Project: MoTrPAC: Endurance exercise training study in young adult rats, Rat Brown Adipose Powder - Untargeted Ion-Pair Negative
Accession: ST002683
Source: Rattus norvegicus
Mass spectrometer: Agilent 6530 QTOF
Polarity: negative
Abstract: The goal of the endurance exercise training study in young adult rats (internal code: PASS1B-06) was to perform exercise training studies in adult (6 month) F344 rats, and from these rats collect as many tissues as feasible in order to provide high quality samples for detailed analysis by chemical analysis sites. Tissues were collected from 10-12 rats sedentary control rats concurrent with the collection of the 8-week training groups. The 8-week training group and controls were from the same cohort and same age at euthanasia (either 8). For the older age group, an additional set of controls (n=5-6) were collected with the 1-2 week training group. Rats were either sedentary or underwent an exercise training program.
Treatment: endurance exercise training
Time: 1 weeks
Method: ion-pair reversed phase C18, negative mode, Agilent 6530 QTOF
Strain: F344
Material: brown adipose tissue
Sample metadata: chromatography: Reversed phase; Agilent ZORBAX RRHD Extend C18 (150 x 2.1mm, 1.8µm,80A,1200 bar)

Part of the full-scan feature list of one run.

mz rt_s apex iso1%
991.210 644 2.0e5 38
1013.191 644 3.7e4 43
495.102 644 1.9e4 42
869.127 644 1.9e4 37
891.110 645 1.2e4 48
482.962 648 1.8e4 15
766.066 653 1.6e4 23
744.084 654 8.2e4 26
728.152 654 1.6e4 28
1034.965 657 7.9e4 29
1050.931 657 4.3e4 26
603.956 657 2.4e4 22
505.989 658 1.2e6 14
1012.984 658 3.5e5 25
885.112 658 2.4e4 48
652.046 659 1.7e4 22
1065.895 661 4.2e4 28
982.993 662 9.3e5 21
980.017 662 4.2e5 22
527.970 662 6.8e4 14
558.900 662 1.6e4 19
1056.947 663 2.0e4 35
748.115 663 1.4e4 29
612.948 666 1.6e4 18
130.945 673 3.2e4 12
800.145 673 1.3e4 34
61.989 674 7.4e5 -
326.194 674 3.1e5 15
124.985 674 2.3e5 -
1124.087 676 2.6e4 45
1071.177 678 9.4e5 44
535.085 679 1.8e5 35
1071.678 679 5.2e4 36
1082.167 679 4.3e4 83
1093.157 680 1.4e5 44
1115.138 680 3.1e4 39
1093.660 680 1.3e4 38
766.107 683 9.5e5 28
788.087 684 1.3e5 29
873.064 684 2.5e4 27
